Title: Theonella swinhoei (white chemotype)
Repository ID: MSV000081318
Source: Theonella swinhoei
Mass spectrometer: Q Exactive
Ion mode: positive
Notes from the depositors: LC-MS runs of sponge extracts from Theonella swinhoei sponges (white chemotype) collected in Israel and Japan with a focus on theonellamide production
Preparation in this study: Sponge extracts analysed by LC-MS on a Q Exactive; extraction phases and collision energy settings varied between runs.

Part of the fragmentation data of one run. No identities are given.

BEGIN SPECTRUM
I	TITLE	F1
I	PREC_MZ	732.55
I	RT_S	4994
233.1745[100.0]
234.1778[13.7]
251.1852[9.3]
291.2163[34.0]
349.2570[10.0]
367.2679[15.0]
389.2504[9.3]
447.2911[11.4]
505.3345[11.1]
563.3762[12.0]
621.4200[15.6]
679.4611[16.1]
730.0004[30.9]
730.5089[16.8]
END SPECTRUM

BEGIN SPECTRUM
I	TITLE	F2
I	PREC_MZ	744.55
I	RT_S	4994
233.1745[100.0]
285.0089[24.1]
291.2152[26.0]
299.0614[51.4]
300.0621[29.2]
359.0284[27.6]
389.2499[24.9]
447.2927[41.5]
505.3330[37.4]
563.3774[35.6]
621.4193[42.1]
679.4586[40.4]
737.5012[50.4]
738.5039[28.4]
END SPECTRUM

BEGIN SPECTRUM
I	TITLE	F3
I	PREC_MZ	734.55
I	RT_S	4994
227.2007[16.6]
233.1744[100.0]
234.1782[14.5]
251.1846[11.4]
255.2315[12.1]
291.2160[23.5]
349.2576[12.0]
367.2662[13.3]
389.2504[14.8]
447.2915[21.4]
505.3343[16.2]
563.3735[20.5]
621.4196[22.0]
679.4586[20.9]
END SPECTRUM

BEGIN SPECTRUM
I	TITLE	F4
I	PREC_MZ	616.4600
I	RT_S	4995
174.0718[8.4]
175.1328[100.0]
176.1363[10.8]
227.2004[12.6]
233.1743[47.0]
283.2621[8.9]
291.2151[11.0]
313.2730[9.5]
341.3047[11.4]
413.2660[9.0]
579.5333[13.8]
580.5396[8.3]
613.9170[13.1]
614.3422[58.5]
END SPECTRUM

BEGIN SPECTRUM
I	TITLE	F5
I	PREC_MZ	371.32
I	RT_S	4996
111.0444[10.9]
129.0547[16.3]
147.0650[3.1]
167.0554[3.4]
266.9979[3.3]
268.9775[12.3]
269.9779[3.3]
285.0093[100.0]
286.0095[27.3]
287.0067[16.5]
299.0611[8.9]
355.0694[20.3]
356.0698[8.0]
357.0672[5.4]
END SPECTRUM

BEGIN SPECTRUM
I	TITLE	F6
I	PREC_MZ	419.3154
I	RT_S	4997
57.0707[31.1]
71.0863[64.2]
72.0895[3.6]
85.1018[32.1]
86.1051[2.0]
89.0603[5.8]
121.0650[6.8]
129.0185[2.4]
130.1591[10.4]
149.0233[100.0]
150.0266[8.8]
END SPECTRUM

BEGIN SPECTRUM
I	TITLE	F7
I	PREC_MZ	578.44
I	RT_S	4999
163.1482[13.0]
175.1328[100.0]
219.2104[24.2]
233.1742[52.2]
237.2216[14.3]
367.2683[13.0]
389.2502[17.6]
447.2932[17.2]
477.8218[75.9]
478.8247[13.6]
493.8369[12.9]
495.8335[80.6]
496.8324[19.3]
505.3347[14.9]
END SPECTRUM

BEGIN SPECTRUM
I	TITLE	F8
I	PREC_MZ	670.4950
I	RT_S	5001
149.0232[45.4]
157.1221[38.8]
175.1328[100.0]
227.2002[72.8]
233.1744[48.0]
285.0089[19.2]
299.0611[16.1]
355.0690[17.0]
359.0279[15.7]
389.2502[20.5]
447.2922[22.6]
505.3335[20.5]
563.3759[19.7]
621.4174[18.1]
END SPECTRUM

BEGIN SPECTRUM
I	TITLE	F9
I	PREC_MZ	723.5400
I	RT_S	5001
157.1222[43.3]
175.1328[100.0]
176.1360[12.2]
233.1743[43.9]
389.2503[27.6]
438.2870[12.3]
447.2925[39.6]
496.3266[11.2]
505.3343[43.0]
563.3770[35.6]
621.4179[42.9]
622.4224[10.7]
679.4590[42.8]
680.4622[13.7]
END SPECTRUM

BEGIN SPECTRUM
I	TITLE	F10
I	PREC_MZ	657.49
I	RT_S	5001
215.1635[9.2]
227.2003[28.7]
233.1746[100.0]
234.1777[12.0]
251.1850[13.7]
291.2164[23.6]
309.2269[13.9]
367.2679[18.6]
389.2513[15.7]
425.3110[9.7]
447.2928[19.7]
505.3333[21.5]
563.3758[18.9]
621.4176[22.7]
END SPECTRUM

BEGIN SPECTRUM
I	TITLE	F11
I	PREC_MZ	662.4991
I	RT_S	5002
157.1223[32.3]
175.1329[96.1]
227.2005[16.3]
233.1744[41.6]
291.2160[13.0]
389.2506[16.2]
439.2030[36.2]
447.2923[26.5]
495.2657[100.0]
496.2688[29.1]
505.3337[26.1]
551.3287[17.7]
563.3763[25.4]
621.4183[24.8]
END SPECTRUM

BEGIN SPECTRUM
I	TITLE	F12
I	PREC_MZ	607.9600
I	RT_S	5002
175.1329[100.0]
177.1121[37.9]
219.2103[17.6]
233.1745[44.8]
285.0096[30.9]
291.2161[12.8]
299.0598[12.6]
313.1985[17.9]
331.2086[22.1]
355.0694[47.3]
389.2505[58.8]
447.2924[74.7]
505.3342[58.7]
563.3758[46.6]
END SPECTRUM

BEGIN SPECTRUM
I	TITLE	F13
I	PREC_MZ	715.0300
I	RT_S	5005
309.2269[74.4]
349.2576[44.5]
367.2690[100.0]
389.2510[55.5]
407.2979[30.7]
413.2667[33.8]
425.3102[60.0]
447.2904[69.5]
505.3344[60.7]
540.6500[38.5]
563.3792[64.1]
621.4144[78.6]
679.4605[87.5]
713.5123[53.7]
END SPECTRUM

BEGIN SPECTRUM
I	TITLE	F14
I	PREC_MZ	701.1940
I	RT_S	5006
149.0233[10.9]
157.1223[18.8]
175.1328[50.9]
233.1745[26.5]
291.2163[5.9]
389.2506[10.2]
447.2925[16.1]
505.3340[17.2]
563.3766[16.5]
621.4182[17.3]
622.4212[5.5]
679.4600[17.9]
680.4631[7.1]
699.4758[100.0]
END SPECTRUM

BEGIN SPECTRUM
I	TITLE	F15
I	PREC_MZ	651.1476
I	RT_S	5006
149.0233[15.2]
157.1222[42.4]
159.1381[8.3]
174.0720[7.6]
175.1328[100.0]
176.1364[11.2]
177.1118[9.5]
227.2000[8.7]
233.1744[42.4]
234.1780[7.1]
263.0811[8.0]
291.2157[10.1]
563.3744[6.9]
621.4167[8.6]
END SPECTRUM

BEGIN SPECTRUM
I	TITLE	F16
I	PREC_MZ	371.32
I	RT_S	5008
111.0444[16.4]
129.0547[22.4]
133.0861[4.4]
147.0651[3.8]
266.9983[3.4]
268.9776[12.1]
269.9781[3.3]
285.0093[100.0]
286.0096[27.9]
287.0068[16.7]
299.0612[8.3]
355.0695[18.4]
356.0702[6.6]
357.0681[5.0]
END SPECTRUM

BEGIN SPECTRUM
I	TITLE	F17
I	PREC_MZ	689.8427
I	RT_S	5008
149.0233[20.9]
157.1222[40.1]
159.1378[10.0]
175.1328[100.0]
227.2004[11.3]
233.1745[51.0]
291.2149[10.0]
389.2500[13.2]
447.2924[21.0]
505.3338[18.8]
563.3757[18.4]
621.4180[19.9]
679.4590[20.5]
680.4645[9.9]
END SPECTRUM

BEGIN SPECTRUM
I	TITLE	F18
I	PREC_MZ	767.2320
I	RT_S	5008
159.1380[11.1]
174.0719[8.9]
175.1328[100.0]
176.1360[11.2]
185.0808[10.7]
227.2001[9.1]
233.1745[51.9]
247.2051[10.3]
291.2169[7.9]
495.4400[16.9]
523.4711[14.8]
737.5018[8.5]
764.8579[11.6]
765.5032[15.6]
END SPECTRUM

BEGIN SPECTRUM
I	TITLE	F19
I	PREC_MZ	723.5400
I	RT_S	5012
233.1746[100.0]
234.1777[11.8]
251.1845[15.7]
291.2133[25.0]
309.2263[15.4]
367.2691[17.2]
389.2497[31.4]
425.3108[12.0]
447.2927[48.8]
505.3342[41.7]
563.3760[37.6]
621.4186[41.0]
679.4590[42.5]
721.4716[15.1]
END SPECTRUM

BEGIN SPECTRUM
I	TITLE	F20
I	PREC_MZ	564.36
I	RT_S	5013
172.0942[23.9]
173.0784[8.7]
175.1329[10.3]
177.1121[24.0]
389.8060[12.0]
405.8224[10.9]
407.8165[68.2]
413.2667[14.6]
423.8321[14.5]
425.8271[100.0]
443.8380[26.4]
463.8050[14.2]
479.8215[13.4]
481.8166[99.9]
END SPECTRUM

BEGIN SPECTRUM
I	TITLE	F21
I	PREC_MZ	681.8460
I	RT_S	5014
157.1223[14.4]
175.1328[35.7]
233.1745[18.8]
285.0092[7.3]
359.0281[10.7]
389.2505[14.0]
447.2926[22.4]
495.2653[38.6]
496.2697[17.2]
505.3345[22.4]
551.3265[16.3]
563.3756[20.5]
621.4175[22.8]
679.4593[100.0]
END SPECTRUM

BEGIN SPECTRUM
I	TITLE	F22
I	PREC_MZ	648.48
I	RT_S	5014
203.0927[25.8]
227.2001[20.1]
233.1744[100.0]
389.2501[32.2]
409.2657[22.2]
426.7972[29.6]
438.2883[21.8]
441.2917[38.8]
447.2920[49.1]
467.3085[23.4]
505.3344[36.9]
563.3774[36.7]
621.4171[49.3]
646.4979[25.1]
END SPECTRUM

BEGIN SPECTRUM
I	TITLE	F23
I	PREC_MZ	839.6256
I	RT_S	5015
117.0912[100.0]
157.1223[30.9]
159.1380[8.3]
175.1328[68.7]
233.1745[28.9]
389.2508[13.7]
447.2926[18.9]
505.3349[22.6]
563.3759[23.8]
621.4178[22.1]
679.4588[24.5]
737.5031[26.4]
795.5420[22.6]
796.5464[7.3]
END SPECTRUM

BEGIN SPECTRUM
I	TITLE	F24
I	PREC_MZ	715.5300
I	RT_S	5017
227.2004[79.4]
233.1745[100.0]
234.1778[12.6]
251.1850[12.8]
291.2163[22.7]
309.2265[14.0]
367.2683[16.4]
389.2489[17.7]
425.3105[13.0]
447.2923[20.5]
505.3327[26.2]
563.3765[20.7]
621.4182[23.0]
679.4573[24.2]
END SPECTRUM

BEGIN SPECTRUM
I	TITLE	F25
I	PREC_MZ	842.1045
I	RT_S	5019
117.0912[100.0]
175.1328[64.6]
389.2508[56.3]
447.2926[80.2]
505.3347[73.7]
563.3758[72.4]
564.3822[28.9]
621.4172[75.6]
679.4597[83.2]
680.4643[33.9]
737.5016[72.0]
738.5052[38.7]
795.5431[70.1]
796.5451[32.3]
END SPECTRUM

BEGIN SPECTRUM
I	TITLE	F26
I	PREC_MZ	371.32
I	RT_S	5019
111.0444[7.7]
129.0547[11.0]
167.0553[3.1]
266.9982[3.4]
268.9776[12.1]
269.9784[3.4]
285.0093[100.0]
286.0095[28.5]
287.0067[16.7]
299.0613[8.0]
303.0201[2.8]
355.0694[20.8]
356.0699[8.6]
357.0678[5.3]
END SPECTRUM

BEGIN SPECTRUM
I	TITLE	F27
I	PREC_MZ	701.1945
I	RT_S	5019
149.0233[6.4]
157.1222[12.3]
175.1328[33.1]
233.1745[16.4]
291.2165[4.1]
389.2509[8.2]
447.2924[12.4]
505.3342[14.3]
563.3755[12.1]
621.4176[13.5]
622.4213[4.6]
679.4593[16.6]
680.4620[4.9]
699.4756[100.0]
END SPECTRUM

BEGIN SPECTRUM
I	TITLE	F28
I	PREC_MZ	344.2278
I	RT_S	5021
57.0707[3.6]
69.0706[2.3]
71.0863[2.6]
87.0447[4.7]
89.0603[100.0]
90.0635[4.2]
96.0814[2.5]
98.9846[33.1]
116.1436[4.9]
133.0860[37.3]
134.0893[2.4]
174.9922[4.4]
177.1119[4.1]
240.2322[2.7]
END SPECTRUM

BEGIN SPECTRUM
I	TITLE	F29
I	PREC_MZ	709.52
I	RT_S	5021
149.0232[17.7]
157.1222[41.9]
159.1379[11.8]
174.0719[16.8]
175.1328[100.0]
176.1362[12.8]
227.2002[57.1]
228.2036[10.8]
233.1740[50.5]
505.3352[11.1]
621.4172[10.6]
706.8173[12.0]
707.1535[13.7]
707.4886[59.1]
END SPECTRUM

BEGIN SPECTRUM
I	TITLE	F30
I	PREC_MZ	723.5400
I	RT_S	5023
233.1745[100.0]
234.1775[16.4]
291.2130[21.6]
309.2265[15.6]
331.2094[17.2]
367.2693[20.3]
389.2501[41.7]
447.2918[59.0]
505.3341[57.4]
563.3753[54.4]
621.4188[51.7]
679.4597[56.8]
680.4667[16.9]
721.4780[20.2]
END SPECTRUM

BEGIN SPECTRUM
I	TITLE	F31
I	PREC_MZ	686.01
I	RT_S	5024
233.1745[100.0]
285.0093[31.2]
355.0699[39.5]
359.0278[79.6]
360.0285[34.4]
361.0261[24.6]
389.2507[30.7]
447.2921[45.9]
505.3342[51.2]
563.3769[48.8]
621.4183[41.1]
679.4601[47.7]
683.4338[30.2]
684.4412[31.6]
END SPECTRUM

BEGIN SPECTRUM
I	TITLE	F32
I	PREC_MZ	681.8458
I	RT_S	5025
157.1223[27.3]
175.1328[64.9]
233.1745[37.2]
285.0087[14.8]
359.0274[18.4]
389.2510[15.2]
447.2922[23.6]
495.2658[50.6]
496.2690[22.6]
505.3341[27.8]
551.3286[22.8]
563.3759[26.4]
621.4191[22.7]
679.4595[100.0]
END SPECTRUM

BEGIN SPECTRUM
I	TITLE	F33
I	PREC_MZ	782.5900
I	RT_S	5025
233.1744[84.4]
331.2091[25.4]
389.2504[80.0]
393.2975[40.1]
447.2925[91.4]
505.3338[90.3]
563.3766[94.9]
564.3772[23.9]
621.4178[100.0]
622.4189[27.7]
679.4590[91.4]
680.4601[31.1]
737.5021[85.6]
738.5062[32.8]
END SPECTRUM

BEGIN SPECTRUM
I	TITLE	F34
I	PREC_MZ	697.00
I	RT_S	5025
233.1738[100.0]
313.1982[21.6]
331.2086[31.4]
389.2500[83.7]
447.2917[86.4]
448.2957[27.0]
505.3334[76.1]
506.3425[24.6]
563.3764[84.2]
564.3797[21.5]
621.4159[66.3]
622.4243[30.8]
679.4590[58.5]
680.4644[24.3]
END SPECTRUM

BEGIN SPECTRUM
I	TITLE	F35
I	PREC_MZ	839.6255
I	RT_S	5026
117.0913[100.0]
157.1223[30.7]
175.1328[63.3]
227.2005[7.4]
233.1746[24.5]
389.2504[11.1]
447.2921[15.6]
505.3342[16.5]
563.3759[16.0]
621.4200[19.9]
679.4614[19.0]
737.4998[22.4]
795.5463[21.1]
796.5450[7.3]
END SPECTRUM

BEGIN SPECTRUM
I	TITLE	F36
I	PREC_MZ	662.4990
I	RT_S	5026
149.0233[10.1]
157.1222[33.9]
175.1329[79.0]
227.2007[16.3]
233.1741[37.0]
389.2503[14.2]
439.2031[31.6]
447.2922[22.7]
495.2655[100.0]
496.2679[25.5]
505.3355[23.9]
551.3286[17.0]
563.3753[20.4]
621.4186[20.5]
END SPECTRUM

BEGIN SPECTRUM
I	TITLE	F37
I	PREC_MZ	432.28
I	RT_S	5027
131.0702[3.3]
133.0860[100.0]
134.0893[5.9]
149.0232[30.7]
167.0339[3.7]
175.0964[2.6]
177.1120[26.2]
178.1154[2.5]
221.1378[3.2]
311.2934[2.4]
329.1780[2.7]
371.2264[2.0]
415.2538[3.5]
END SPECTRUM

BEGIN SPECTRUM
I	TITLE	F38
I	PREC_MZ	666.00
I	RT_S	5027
233.1743[100.0]
285.0083[21.0]
291.2162[22.1]
313.1990[22.4]
331.2080[30.2]
359.0280[84.2]
360.0279[23.8]
367.2695[22.3]
389.2504[83.9]
447.2921[97.8]
495.2635[36.8]
505.3335[85.0]
563.3762[74.7]
621.4174[70.4]
END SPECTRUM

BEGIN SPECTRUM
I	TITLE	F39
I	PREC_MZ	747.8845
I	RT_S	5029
157.1222[39.7]
159.1379[9.9]
175.1328[100.0]
176.1361[12.3]
184.0731[16.3]
233.1745[51.0]
291.2151[11.1]
389.2508[10.5]
447.2924[14.9]
505.3350[14.4]
563.3760[16.1]
621.4175[14.1]
679.4592[18.2]
737.5024[16.8]
END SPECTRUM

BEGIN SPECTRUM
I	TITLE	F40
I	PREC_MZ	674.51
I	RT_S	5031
227.2003[100.0]
228.2037[18.7]
233.1744[68.6]
234.1777[7.9]
283.2635[10.4]
291.2161[14.5]
309.2271[8.8]
367.2676[7.6]
447.2925[9.3]
505.3336[15.0]
563.3730[9.1]
621.4180[13.2]
671.9583[20.3]
672.4628[7.3]
END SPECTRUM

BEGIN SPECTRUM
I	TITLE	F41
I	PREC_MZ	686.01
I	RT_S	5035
233.1744[94.6]
285.0093[40.3]
355.0698[42.7]
359.0278[100.0]
360.0295[39.0]
389.2512[59.8]
447.2923[88.4]
505.3341[72.4]
563.3759[76.9]
621.4178[76.8]
679.4600[80.6]
680.4653[38.2]
683.4347[47.6]
684.4403[48.6]
END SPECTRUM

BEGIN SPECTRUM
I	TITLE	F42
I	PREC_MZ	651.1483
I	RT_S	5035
149.0232[18.0]
157.1223[41.3]
159.1380[7.8]
174.0719[8.7]
175.1328[100.0]
176.1363[10.4]
177.1120[14.8]
203.0923[9.2]
227.2000[10.4]
233.1746[46.6]
291.2170[7.7]
563.3738[7.3]
621.4193[9.4]
649.4350[12.5]
END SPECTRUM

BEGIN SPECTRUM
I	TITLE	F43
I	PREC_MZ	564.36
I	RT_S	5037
172.0941[11.8]
175.1327[10.0]
177.1121[23.6]
389.8060[11.3]
403.7855[7.9]
405.8223[10.0]
407.8164[65.8]
413.2659[18.7]
423.8328[16.0]
425.8272[94.4]
443.8381[28.1]
463.8056[13.8]
479.8220[13.6]
481.8164[100.0]
END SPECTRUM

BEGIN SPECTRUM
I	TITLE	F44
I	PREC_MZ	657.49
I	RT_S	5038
227.2006[44.7]
233.1745[100.0]
234.1777[16.7]
251.1849[17.1]
291.2171[31.9]
309.2260[22.0]
367.2679[17.7]
389.2508[21.7]
441.2975[17.9]
447.2920[27.7]
505.3333[16.4]
563.3761[22.6]
621.4199[29.0]
655.3577[22.2]
END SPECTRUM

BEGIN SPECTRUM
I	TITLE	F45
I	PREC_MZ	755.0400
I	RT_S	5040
233.1746[65.9]
331.2089[31.9]
389.2504[75.3]
447.2929[97.7]
448.2956[28.5]
505.3345[100.0]
563.3770[99.9]
564.3805[32.3]
621.4172[87.5]
622.4225[30.6]
679.4600[93.1]
680.4639[36.3]
737.5015[76.2]
738.5060[26.8]
END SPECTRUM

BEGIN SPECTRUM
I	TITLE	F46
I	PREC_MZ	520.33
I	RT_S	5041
149.0448[21.2]
167.0555[17.6]
175.1326[15.7]
177.1120[27.6]
223.0636[11.1]
225.0425[14.8]
299.0613[100.0]
300.0616[28.3]
301.0587[19.8]
344.9756[23.3]
359.0273[10.8]
405.8224[13.7]
423.8344[13.2]
479.8204[10.9]
END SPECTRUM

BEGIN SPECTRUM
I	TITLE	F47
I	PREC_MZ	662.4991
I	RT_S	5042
157.1224[39.0]
175.1329[100.0]
227.2005[16.7]
233.1743[48.0]
291.2156[14.5]
389.2504[19.0]
439.2034[29.9]
447.2926[25.4]
495.2657[80.1]
496.2692[28.1]
505.3339[26.8]
551.3278[14.3]
563.3757[31.0]
621.4182[28.7]
END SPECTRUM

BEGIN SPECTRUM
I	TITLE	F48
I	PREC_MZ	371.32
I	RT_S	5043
111.0444[14.7]
129.0547[20.4]
133.0859[3.9]
147.0650[3.6]
266.9982[3.4]
268.9774[11.9]
269.9774[3.5]
285.0093[100.0]
286.0094[28.9]
287.0067[17.0]
299.0615[9.4]
355.0695[19.8]
356.0700[7.8]
357.0677[5.6]
END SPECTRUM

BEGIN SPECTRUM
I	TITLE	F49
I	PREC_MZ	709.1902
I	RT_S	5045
149.0234[28.6]
157.1223[39.2]
174.0720[22.2]
175.1329[100.0]
203.0925[19.2]
227.2004[83.0]
228.2037[16.4]
232.1141[16.3]
233.1736[42.9]
563.3796[16.7]
621.4204[16.5]
706.8177[22.1]
707.1467[17.4]
707.4884[72.2]
END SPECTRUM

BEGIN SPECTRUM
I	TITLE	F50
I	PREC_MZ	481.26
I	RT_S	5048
133.0859[1.0]
149.0233[12.5]
150.0266[1.2]
167.0337[1.8]
227.2004[0.7]
253.1409[1.4]
381.8004[0.9]
407.8165[1.6]
422.8030[1.0]
425.8271[2.6]
426.8282[0.9]
443.8376[0.8]
479.2555[1.1]
481.2615[100.0]
END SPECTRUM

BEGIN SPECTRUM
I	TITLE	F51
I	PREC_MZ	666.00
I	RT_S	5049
225.0429[14.4]
233.1745[52.4]
285.0102[16.2]
291.2163[14.4]
359.0281[100.0]
360.0285[23.0]
389.2506[35.3]
447.2930[42.7]
495.2663[20.5]
505.3342[36.8]
563.3744[28.3]
621.4180[38.0]
663.4616[15.9]
664.4586[15.7]
END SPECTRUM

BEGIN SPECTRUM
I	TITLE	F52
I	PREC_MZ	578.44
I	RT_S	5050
163.1479[14.0]
175.1328[67.7]
219.2104[31.1]
233.1742[35.0]
237.2209[16.6]
389.2509[12.8]
425.8253[12.1]
447.2928[13.7]
459.8116[13.1]
477.8221[60.4]
478.8236[11.3]
493.8385[11.4]
495.8331[100.0]
496.8333[18.0]
END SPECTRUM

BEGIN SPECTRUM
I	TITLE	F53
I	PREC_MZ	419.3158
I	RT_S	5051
57.0707[31.0]
71.0863[65.8]
72.0896[3.2]
85.1018[34.4]
86.1049[2.5]
89.0603[4.6]
121.0650[4.6]
130.1592[4.2]
149.0233[100.0]
150.0268[7.9]
END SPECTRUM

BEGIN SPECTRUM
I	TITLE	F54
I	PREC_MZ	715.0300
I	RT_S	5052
227.2004[35.7]
233.1746[100.0]
234.1779[12.8]
251.1848[13.5]
291.2164[27.5]
309.2278[14.9]
349.2588[11.2]
367.2695[18.1]
389.2512[15.3]
447.2927[18.9]
505.3334[19.6]
563.3760[21.1]
621.4178[16.5]
679.4599[23.2]
END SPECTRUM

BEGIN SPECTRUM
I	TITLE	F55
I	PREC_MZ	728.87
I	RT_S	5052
157.1223[40.3]
167.0337[18.8]
175.1329[100.0]
233.1745[53.9]
389.2506[36.7]
447.2922[44.3]
505.3336[46.0]
506.3370[20.9]
563.3768[41.2]
564.3795[18.0]
621.4172[41.7]
622.4211[19.1]
679.4597[36.3]
680.4629[23.0]
END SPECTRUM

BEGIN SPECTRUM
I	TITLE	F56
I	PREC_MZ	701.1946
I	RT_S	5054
149.0233[9.1]
157.1223[19.1]
175.1329[48.5]
233.1747[24.7]
291.2164[6.2]
389.2500[9.8]
447.2926[17.1]
505.3343[17.3]
563.3765[17.0]
621.4184[19.9]
622.4226[6.5]
679.4597[19.6]
680.4625[7.0]
699.4760[100.0]
END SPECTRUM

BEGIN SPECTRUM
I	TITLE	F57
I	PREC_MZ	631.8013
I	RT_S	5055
133.0858[30.8]
149.0233[35.2]
157.1223[36.2]
175.1329[100.0]
227.2004[21.0]
233.1744[39.6]
247.2055[24.8]
389.2504[21.5]
413.2649[37.5]
422.8033[94.6]
423.8039[33.5]
447.2926[21.6]
485.8110[27.1]
505.3354[21.6]
END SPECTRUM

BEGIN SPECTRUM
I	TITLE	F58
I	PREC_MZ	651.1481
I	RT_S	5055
149.0233[14.7]
157.1223[40.6]
174.0717[16.0]
175.1329[100.0]
176.1361[12.0]
177.1122[13.2]
203.0928[10.8]
227.2002[12.1]
233.1749[44.0]
359.0263[11.9]
505.3389[11.7]
563.3746[12.6]
621.4202[11.2]
649.4288[15.9]
END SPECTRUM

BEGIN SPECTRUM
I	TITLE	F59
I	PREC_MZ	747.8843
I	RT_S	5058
157.1223[37.7]
175.1328[100.0]
176.1361[9.5]
184.0734[23.0]
233.1745[55.7]
291.2152[12.6]
389.2511[14.1]
413.2652[11.4]
447.2929[18.8]
505.3341[19.4]
563.3769[19.7]
621.4182[20.7]
679.4593[22.9]
737.5006[24.0]
END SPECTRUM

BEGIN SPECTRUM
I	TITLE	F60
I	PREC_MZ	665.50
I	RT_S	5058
227.2003[24.5]
233.1743[100.0]
291.2161[24.6]
309.2263[17.6]
359.0282[92.3]
389.2503[50.8]
439.2025[20.5]
447.2924[70.4]
495.2643[60.0]
496.2683[26.1]
505.3339[57.3]
563.3766[55.1]
621.4178[58.6]
663.4560[32.1]
END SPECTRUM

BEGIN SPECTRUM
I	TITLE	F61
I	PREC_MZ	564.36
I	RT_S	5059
172.0942[20.8]
175.1328[12.5]
177.1120[17.5]
282.2784[10.2]
310.3090[8.8]
389.8062[8.8]
407.8164[56.1]
413.2655[16.8]
423.8323[15.3]
425.8270[100.0]
443.8377[30.4]
463.8056[10.8]
479.8216[14.4]
481.8163[97.5]
END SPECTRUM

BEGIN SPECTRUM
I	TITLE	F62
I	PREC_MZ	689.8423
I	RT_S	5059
149.0233[28.6]
157.1224[33.6]
175.1327[100.0]
176.1362[10.1]
227.1994[9.8]
233.1743[52.1]
301.1400[11.8]
389.2489[11.6]
413.2649[17.6]
447.2912[17.0]
505.3344[18.2]
563.3764[22.5]
621.4164[21.5]
679.4562[21.1]
END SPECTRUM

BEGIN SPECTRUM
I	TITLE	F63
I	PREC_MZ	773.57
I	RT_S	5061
233.1744[100.0]
291.2160[26.5]
309.2263[13.9]
367.2683[16.3]
383.2032[28.0]
389.2502[18.7]
413.2664[16.2]
447.2920[28.1]
505.3329[28.5]
563.3762[27.2]
621.4172[28.8]
679.4599[39.4]
737.5021[36.1]
771.4855[38.7]
END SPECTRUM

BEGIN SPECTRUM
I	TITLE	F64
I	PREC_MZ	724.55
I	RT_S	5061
233.1747[73.3]
313.1987[29.0]
331.2084[28.5]
389.2507[86.2]
447.2922[99.0]
448.2957[23.8]
505.3345[98.7]
506.3380[22.9]
563.3768[100.0]
564.3791[24.4]
621.4183[90.5]
622.4211[27.3]
679.4596[79.3]
680.4630[33.2]
END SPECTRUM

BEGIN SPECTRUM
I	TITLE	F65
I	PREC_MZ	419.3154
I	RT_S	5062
57.0707[33.3]
59.0500[2.1]
71.0863[65.8]
72.0896[3.7]
85.1018[32.9]
89.0603[5.7]
121.0651[5.9]
129.0184[2.5]
149.0233[100.0]
150.0267[10.2]
END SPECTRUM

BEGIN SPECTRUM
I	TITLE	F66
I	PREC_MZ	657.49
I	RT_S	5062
227.2005[37.5]
233.1746[100.0]
234.1780[15.1]
291.2161[21.4]
309.2267[15.2]
367.2666[14.0]
389.2499[25.1]
413.2650[13.7]
441.2964[21.6]
447.2921[31.1]
505.3334[36.9]
563.3758[30.1]
621.4179[31.8]
655.3511[17.6]
END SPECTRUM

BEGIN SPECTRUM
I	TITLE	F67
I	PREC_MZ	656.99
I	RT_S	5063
283.2628[34.1]
291.2165[100.0]
309.2265[54.8]
349.2584[35.6]
367.2682[70.0]
389.2501[37.7]
413.2667[45.0]
425.3107[50.9]
441.2971[37.4]
447.2924[60.2]
505.3361[60.6]
563.3760[67.3]
621.4171[53.4]
655.3603[44.5]
END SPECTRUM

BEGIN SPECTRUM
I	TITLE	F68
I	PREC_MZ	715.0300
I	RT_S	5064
227.2003[64.6]
233.1747[100.0]
234.1780[13.2]
251.1852[12.5]
291.2163[24.9]
309.2267[12.4]
349.2564[11.7]
367.2679[18.7]
389.2518[13.6]
447.2927[15.4]
505.3343[19.4]
563.3773[22.6]
621.4194[20.7]
679.4595[20.6]
END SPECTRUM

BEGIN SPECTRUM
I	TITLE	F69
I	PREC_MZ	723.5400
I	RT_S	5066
233.1745[100.0]
234.1789[15.9]
291.2175[22.3]
309.2263[19.9]
367.2685[26.6]
389.2505[48.2]
425.3107[23.6]
447.2925[69.2]
505.3335[61.6]
563.3763[61.8]
621.4185[58.6]
679.4590[61.4]
680.4620[18.0]
721.4728[24.9]
END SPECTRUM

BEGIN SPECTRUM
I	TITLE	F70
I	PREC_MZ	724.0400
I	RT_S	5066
233.1745[95.5]
291.2132[20.5]
313.1983[27.0]
331.2095[25.0]
367.2699[20.1]
389.2502[81.7]
447.2924[100.0]
487.3205[20.3]
505.3342[90.1]
563.3768[83.8]
621.4174[94.2]
622.4210[22.0]
679.4594[89.0]
680.4640[24.0]
END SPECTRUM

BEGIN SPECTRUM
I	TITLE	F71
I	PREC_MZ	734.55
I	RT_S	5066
227.2000[17.5]
233.1744[100.0]
234.1776[13.2]
251.1848[10.1]
291.2159[27.7]
309.2264[12.0]
367.2684[10.6]
389.2499[15.5]
425.3102[10.8]
447.2924[18.4]
505.3340[19.5]
563.3758[21.9]
621.4164[23.7]
679.4593[27.4]
END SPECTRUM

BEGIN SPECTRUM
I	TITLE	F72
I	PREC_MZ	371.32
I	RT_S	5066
111.0443[18.6]
129.0546[25.2]
133.0858[3.9]
147.0650[4.2]
266.9977[3.0]
268.9774[12.7]
285.0092[100.0]
286.0094[27.1]
287.0065[17.1]
299.0612[8.6]
303.0195[2.9]
355.0694[19.2]
356.0695[6.2]
357.0676[5.0]
END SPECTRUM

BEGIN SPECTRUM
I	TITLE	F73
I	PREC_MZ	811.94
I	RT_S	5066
233.1745[84.3]
291.2143[25.2]
389.2497[59.9]
447.2921[84.8]
505.3346[84.7]
563.3758[81.6]
564.3801[25.1]
621.4178[87.5]
622.4214[26.7]
679.4598[100.0]
737.5016[87.3]
738.5070[29.3]
795.5431[66.3]
796.5482[26.2]
END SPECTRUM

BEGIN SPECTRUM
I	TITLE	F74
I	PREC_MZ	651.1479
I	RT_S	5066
149.0234[25.5]
157.1222[48.3]
171.1380[14.0]
174.0720[14.2]
175.1329[100.0]
177.1121[26.0]
203.0924[11.9]
227.2003[15.6]
233.1745[44.2]
447.2921[17.8]
505.3356[16.0]
563.3765[16.4]
621.4153[13.3]
649.4274[41.5]
END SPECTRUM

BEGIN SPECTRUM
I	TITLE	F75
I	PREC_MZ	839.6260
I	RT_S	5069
117.0913[100.0]
118.0945[7.7]
157.1223[32.3]
159.1378[7.4]
175.1329[54.4]
233.1747[22.0]
389.2518[8.0]
447.2928[11.2]
505.3348[14.6]
563.3762[17.5]
621.4173[18.6]
679.4579[17.6]
737.5031[17.0]
795.5435[14.7]
END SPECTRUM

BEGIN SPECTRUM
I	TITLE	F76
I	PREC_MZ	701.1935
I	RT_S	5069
149.0233[11.7]
157.1222[37.1]
159.1378[9.3]
175.1327[100.0]
176.1361[10.5]
233.1744[52.6]
291.2159[11.2]
389.2504[13.0]
447.2918[20.3]
505.3338[20.9]
563.3756[21.7]
621.4174[22.9]
679.4589[25.8]
699.4753[63.7]
END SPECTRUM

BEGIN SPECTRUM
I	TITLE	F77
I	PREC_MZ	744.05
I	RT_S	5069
233.1744[100.0]
285.0089[27.1]
291.2160[26.7]
299.0613[64.7]
300.0616[28.8]
355.0697[24.3]
389.2498[30.5]
447.2918[50.7]
505.3344[40.9]
563.3771[49.0]
621.4180[52.0]
679.4594[57.0]
737.5009[56.3]
738.5057[24.5]
END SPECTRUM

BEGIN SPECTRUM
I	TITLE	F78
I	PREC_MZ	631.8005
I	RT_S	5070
133.0859[50.5]
149.0233[28.6]
157.1222[36.3]
175.1328[94.0]
227.2005[31.0]
233.1745[36.0]
291.2340[31.7]
413.2655[61.1]
422.8031[100.0]
423.8033[34.5]
425.7348[30.1]
447.2915[29.4]
505.3340[32.8]
563.3755[29.8]
END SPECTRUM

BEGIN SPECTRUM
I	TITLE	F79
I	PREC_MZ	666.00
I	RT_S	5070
233.1745[100.0]
285.0096[21.4]
291.2161[26.3]
331.2089[22.2]
359.0279[88.5]
360.0281[22.1]
367.2687[19.0]
389.2508[62.0]
447.2920[72.7]
495.2644[40.1]
496.2705[24.0]
505.3344[72.9]
563.3757[63.7]
621.4172[55.7]
END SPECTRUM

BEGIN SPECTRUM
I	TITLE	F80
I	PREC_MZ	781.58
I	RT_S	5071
233.1744[100.0]
291.2160[20.5]
309.2268[13.7]
367.2687[18.8]
389.2500[29.3]
393.2974[36.6]
413.2646[18.9]
447.2918[39.6]
505.3348[42.8]
509.4558[15.3]
563.3768[39.0]
621.4180[43.1]
679.4590[43.8]
737.4989[44.0]
END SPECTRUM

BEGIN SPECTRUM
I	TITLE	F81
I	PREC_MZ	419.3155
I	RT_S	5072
57.0707[32.3]
71.0863[65.3]
72.0896[3.5]
85.1018[32.3]
86.1051[2.2]
89.0603[4.6]
121.0651[4.7]
149.0234[100.0]
150.0267[9.1]
END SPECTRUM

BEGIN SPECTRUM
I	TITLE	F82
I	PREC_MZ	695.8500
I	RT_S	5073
233.1744[100.0]
291.2161[24.4]
313.1974[19.3]
331.2076[21.5]
367.2694[20.5]
371.2399[18.0]
389.2508[63.7]
447.2914[81.3]
448.2957[21.6]
505.3345[55.9]
563.3756[55.4]
621.4171[55.7]
679.4620[46.5]
680.4604[19.0]
END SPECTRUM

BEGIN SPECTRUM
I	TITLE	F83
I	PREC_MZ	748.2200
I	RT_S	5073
157.1223[36.4]
159.1378[10.3]
175.1328[100.0]
184.0733[15.9]
233.1745[50.2]
291.2152[11.3]
389.2504[15.4]
447.2926[15.8]
505.3340[14.9]
563.3766[18.6]
621.4177[18.4]
679.4596[20.0]
737.5007[18.4]
746.4163[10.5]
END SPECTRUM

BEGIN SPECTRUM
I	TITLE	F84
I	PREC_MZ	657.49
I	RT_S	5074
227.2001[21.9]
233.1746[100.0]
234.1786[14.4]
291.2161[20.1]
309.2268[12.9]
367.2680[16.4]
389.2512[24.6]
425.3105[14.9]
441.2978[12.7]
447.2925[35.5]
505.3342[41.3]
563.3770[34.3]
621.4180[33.6]
622.4229[12.5]
END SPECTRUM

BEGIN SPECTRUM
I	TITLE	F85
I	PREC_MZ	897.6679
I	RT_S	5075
157.1224[50.5]
159.1381[12.9]
175.1330[100.0]
176.1359[12.0]
233.1745[35.1]
389.2511[12.0]
447.2922[10.8]
505.3342[19.3]
563.3727[16.2]
621.4185[24.0]
679.4606[22.9]
737.5013[24.3]
795.5444[24.1]
853.5837[29.2]
END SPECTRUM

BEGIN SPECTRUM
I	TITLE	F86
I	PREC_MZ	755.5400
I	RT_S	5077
233.1744[59.2]
331.2087[28.5]
389.2502[82.7]
447.2921[100.0]
505.3339[94.6]
506.3380[28.8]
563.3763[86.7]
564.3796[32.5]
621.4175[86.2]
622.4206[29.9]
679.4589[74.7]
680.4618[29.6]
737.5009[76.6]
738.5039[34.0]
END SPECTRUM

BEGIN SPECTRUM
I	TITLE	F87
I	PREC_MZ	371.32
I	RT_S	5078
111.0443[14.5]
129.0547[18.3]
147.0651[3.4]
167.0551[3.2]
266.9983[3.7]
268.9776[11.6]
285.0092[100.0]
286.0094[26.9]
287.0067[16.7]
299.0612[8.6]
300.0614[2.8]
355.0694[18.6]
356.0701[7.3]
357.0680[4.7]
END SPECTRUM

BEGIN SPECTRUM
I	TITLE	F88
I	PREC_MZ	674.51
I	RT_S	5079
227.2005[53.2]
228.2034[9.8]
233.1747[100.0]
234.1779[12.0]
291.2155[26.1]
309.2271[12.7]
349.2579[11.7]
367.2690[13.7]
425.3091[11.6]
447.2927[10.8]
505.3318[13.9]
563.3757[14.5]
621.4209[17.3]
671.9588[12.8]
END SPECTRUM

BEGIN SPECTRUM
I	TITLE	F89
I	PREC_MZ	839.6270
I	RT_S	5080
117.0913[100.0]
157.1223[31.5]
175.1328[58.3]
233.1747[20.5]
389.2501[23.7]
447.2921[34.4]
505.3343[29.9]
563.3768[32.4]
621.4172[34.9]
679.4601[40.2]
680.4670[12.3]
737.4997[36.7]
795.5434[35.9]
796.5471[10.7]
END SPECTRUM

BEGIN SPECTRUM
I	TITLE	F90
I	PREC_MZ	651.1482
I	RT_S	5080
149.0231[14.5]
157.1220[39.7]
171.1379[9.1]
174.0716[16.6]
175.1327[100.0]
176.1365[8.6]
177.1116[24.4]
227.1996[15.6]
233.1743[43.7]
447.2897[11.1]
505.3355[11.7]
563.3746[11.0]
621.4171[13.2]
649.4223[11.6]
END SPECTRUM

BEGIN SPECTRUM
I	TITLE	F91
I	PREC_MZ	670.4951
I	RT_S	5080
149.0233[43.5]
175.1329[85.4]
227.2002[100.0]
233.1746[41.0]
285.0088[51.2]
299.0611[44.1]
355.0682[35.5]
359.0277[45.8]
360.0287[35.3]
389.2507[55.2]
447.2925[64.5]
505.3330[59.1]
563.3759[49.5]
621.4187[38.0]
END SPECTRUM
